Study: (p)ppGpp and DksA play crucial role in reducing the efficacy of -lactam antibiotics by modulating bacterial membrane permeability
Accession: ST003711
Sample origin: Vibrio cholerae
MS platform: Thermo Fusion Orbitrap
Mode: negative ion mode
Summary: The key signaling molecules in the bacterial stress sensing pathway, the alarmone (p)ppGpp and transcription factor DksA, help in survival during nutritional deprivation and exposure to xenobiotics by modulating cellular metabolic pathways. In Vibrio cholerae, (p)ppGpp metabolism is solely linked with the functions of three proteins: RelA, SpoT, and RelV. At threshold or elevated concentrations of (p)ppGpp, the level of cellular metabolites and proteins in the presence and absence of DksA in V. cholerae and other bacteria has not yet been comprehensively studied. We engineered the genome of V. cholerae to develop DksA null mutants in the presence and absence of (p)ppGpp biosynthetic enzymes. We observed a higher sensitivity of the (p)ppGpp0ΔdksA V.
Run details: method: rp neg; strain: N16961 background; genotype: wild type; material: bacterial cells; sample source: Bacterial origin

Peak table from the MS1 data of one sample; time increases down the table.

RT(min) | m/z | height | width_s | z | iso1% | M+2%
4.95 | 163.038 | 1.8e4 | 7 | - | - | -
4.95 | 315.833 | 1.6e4 | 32 | - | - | -
4.95 | 168.836 | 1.4e4 | 35 | - | - | -
4.95 | 141.868 | 1.3e4 | 18 | - | - | -
4.95 | 495.102 | 1.2e4 | 7 | - | - | -
4.95 | 172.830 | 1.2e4 | 18 | - | - | -
4.95 | 143.865 | 9.4e3 | 14 | - | - | -
4.95 | 195.855 | 7.6e3 | 19 | - | - | -
4.95 | 197.852 | 6.0e3 | 16 | - | - | -
4.95 | 186.898 | 6.0e3 | 21 | - | - | -
4.95 | 174.829 | 5.9e3 | 9 | - | - | -
4.95 | 438.584 | 3.4e3 | 19 | - | - | -
4.95 | 216.880 | 3.0e3 | 14 | - | - | -
4.98 | 90.995 | 1.4e4 | 39 | - | - | -
4.98 | 185.866 | 1.2e4 | 69 | - | - | -
4.98 | 158.847 | 9.6e3 | 69 | - | - | -
4.98 | 317.831 | 8.9e3 | 65 | - | - | -
4.98 | 160.844 | 7.9e3 | 157 | - | - | -
4.98 | 166.833 | 6.7e3 | 21 | - | - | -
4.98 | 416.847 | 4.8e3 | 69 | - | - | -
4.98 | 217.850 | 2.7e3 | 19 | - | - | -
5.01 | 187.061 | 1.3e4 | 14 | - | - | -
5.01 | 155.071 | 4.8e3 | 67 | - | - | -
5.01 | 175.061 | 4.0e3 | 14 | - | - | -
5.01 | 176.960 | 3.6e3 | 30 | - | - | -
5.04 | 102.019 | 2.8e4 | 227 | - | - | -
5.04 | 255.051 | 8.5e3 | 12 | - | - | -
5.04 | 300.902 | 6.5e3 | 37 | - | - | -
5.04 | 401.852 | 6.0e3 | 25 | - | - | -
5.04 | 174.829 | 4.7e3 | 14 | - | - | -
5.04 | 162.940 | 4.0e3 | 18 | - | - | -
5.04 | 227.967 | 3.3e3 | 16 | - | - | -
5.07 | 136.863 | 1.3e4 | 37 | - | - | -
5.07 | 446.906 | 1.1e4 | 39 | - | - | -
5.07 | 179.981 | 5.8e3 | 122 | - | - | -
5.07 | 388.891 | 5.1e3 | 145 | - | - | -
5.07 | 524.849 | 4.7e3 | 41 | - | - | -
5.09 | 327.859 | 5.9e3 | 232 | - | - | -
5.12 | 325.092 | 3.3e4 | 5 | - | - | -
5.12 | 176.039 | 1.6e4 | 7 | - | - | -
